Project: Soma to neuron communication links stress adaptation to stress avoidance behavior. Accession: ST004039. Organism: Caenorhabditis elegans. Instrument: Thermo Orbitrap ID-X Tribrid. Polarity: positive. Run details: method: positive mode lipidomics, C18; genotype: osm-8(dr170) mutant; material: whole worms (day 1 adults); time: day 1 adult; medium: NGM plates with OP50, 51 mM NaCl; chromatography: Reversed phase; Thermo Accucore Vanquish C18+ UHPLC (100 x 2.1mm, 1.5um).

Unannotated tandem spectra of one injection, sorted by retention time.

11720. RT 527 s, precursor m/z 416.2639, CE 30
88.1116 : 1000
69.2561 : 754

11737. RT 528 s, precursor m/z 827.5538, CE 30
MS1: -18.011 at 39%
645.4841 : 1000
146.9814 : 772
184.0729 : 464
769.4703 : 292
623.5028 : 184
107.0858 : 88
526.3387 : 64
196.8976 : 55
645.3612 : 38

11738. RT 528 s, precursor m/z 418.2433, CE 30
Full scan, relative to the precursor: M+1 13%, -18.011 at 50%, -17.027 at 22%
88.1112 : 1000
83.0685 : 994
247.1828 : 941
254.1023 : 938

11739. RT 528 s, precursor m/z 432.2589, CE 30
88.1117 : 1000
69.7556 : 265
170.1047 : 265
78.9300 : 257
101.2154 : 232
61.2359 : 226

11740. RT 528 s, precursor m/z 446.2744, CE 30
88.1118 : 1000
108.4386 : 581
331.6121 : 579
443.6746 : 549
101.9848 : 500
77.4856 : 495
50.3586 : 466

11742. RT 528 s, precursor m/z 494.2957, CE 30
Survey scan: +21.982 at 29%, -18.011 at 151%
76.6168 : 1000
149.5398 : 976
57.0566 : 858
69.3086 : 855
261.6781 : 853
231.5496 : 852

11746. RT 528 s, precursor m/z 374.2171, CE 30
88.1119 : 1000
172.7148 : 547
149.7104 : 523
72.0309 : 442

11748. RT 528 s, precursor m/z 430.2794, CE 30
88.1118 : 1000
102.1277 : 510
206.0408 : 363
62.9857 : 354

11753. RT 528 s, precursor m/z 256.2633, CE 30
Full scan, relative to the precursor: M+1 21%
256.2626 : 1000
144.9844 : 212
239.9318 : 210
101.0019 : 199
63.9193 : 195

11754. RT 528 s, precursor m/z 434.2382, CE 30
88.1118 : 1000
165.1556 : 652
177.0806 : 620
58.0015 : 549
114.8831 : 511

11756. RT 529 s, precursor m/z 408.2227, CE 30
101.0601 : 1000
148.0176 : 780
55.9081 : 767
53.9046 : 761
73.9338 : 741

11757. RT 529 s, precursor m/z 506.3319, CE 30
88.1120 : 1000
149.4540 : 911
142.0617 : 860
56.7812 : 847

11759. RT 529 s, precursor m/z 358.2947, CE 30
88.1120 : 1000
115.6365 : 507
245.9420 : 488
99.3729 : 485
241.5069 : 467
81.4647 : 453
60.5661 : 434

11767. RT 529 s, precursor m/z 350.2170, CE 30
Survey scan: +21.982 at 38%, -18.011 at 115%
173.4900 : 1000
89.1905 : 946
130.0074 : 897
179.3738 : 853
61.7448 : 765

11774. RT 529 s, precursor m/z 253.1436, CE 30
60.5151 : 1000
69.3411 : 982
164.5943 : 916

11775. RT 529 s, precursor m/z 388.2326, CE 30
88.1120 : 1000
90.0622 : 253
169.0852 : 252
259.1801 : 237

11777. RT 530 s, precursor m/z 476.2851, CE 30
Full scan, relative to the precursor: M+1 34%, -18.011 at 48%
216.3965 : 1000
84.1761 : 963
151.2273 : 937
217.2560 : 853
246.8561 : 844
102.5725 : 712

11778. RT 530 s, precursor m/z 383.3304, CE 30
383.3321 : 1000
122.7653 : 287
143.5282 : 204
60.0237 : 203
71.9502 : 173

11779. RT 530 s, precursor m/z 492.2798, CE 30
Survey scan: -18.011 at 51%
183.0771 : 1000
71.5089 : 965
176.2826 : 951
79.3544 : 940
218.4300 : 919
466.4256 : 909
93.6036 : 908
53.7090 : 883
77.8941 : 878

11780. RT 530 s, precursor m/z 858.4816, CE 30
202.1084 : 1000
123.1172 : 941
102.0912 : 917
184.0734 : 890
285.1821 : 763
216.1239 : 706
119.0849 : 600
768.4731 : 459
485.2828 : 436
427.2542 : 367
166.1599 : 358
284.1859 : 348
268.0011 : 345
148.9095 : 342

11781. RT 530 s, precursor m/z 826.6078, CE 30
184.0733 : 1000
436.2223 : 79
106.5394 : 64
134.4210 : 63
158.9367 : 59

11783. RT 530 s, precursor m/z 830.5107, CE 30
184.0731 : 1000

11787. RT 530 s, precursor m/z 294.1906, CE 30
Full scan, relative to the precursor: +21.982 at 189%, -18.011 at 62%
77.7557 : 1000
70.9432 : 928
62.1793 : 914
54.5459 : 830

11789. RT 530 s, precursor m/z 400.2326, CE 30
372.0581 : 1000
88.1124 : 914
102.1273 : 897
102.8733 : 850

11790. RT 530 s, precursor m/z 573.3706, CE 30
61.7140 : 1000
200.5041 : 971
112.5030 : 945
167.3432 : 894
190.0580 : 872
125.0286 : 823

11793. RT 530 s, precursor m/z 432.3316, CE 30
88.1121 : 1000
53.6362 : 449
398.5907 : 438
159.0640 : 415
79.4251 : 408
349.3985 : 378
55.4651 : 365

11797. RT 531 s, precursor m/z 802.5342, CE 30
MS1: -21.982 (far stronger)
619.4698 : 1000
184.0737 : 732
146.9814 : 630
86.0964 : 340
743.4639 : 294
802.5310 : 158
597.4886 : 148
620.4863 : 91
122.9925 : 90

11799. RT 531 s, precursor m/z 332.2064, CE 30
88.1117 : 1000
52.0987 : 830
206.9008 : 787
292.3943 : 775
78.2032 : 749
90.9562 : 732
55.5198 : 701
138.6611 : 699

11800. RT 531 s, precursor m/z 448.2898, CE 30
88.1121 : 1000
122.6694 : 331
121.3417 : 308
319.1545 : 297

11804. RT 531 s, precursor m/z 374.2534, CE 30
88.1122 : 1000
356.3380 : 656
183.9558 : 642
151.1264 : 614
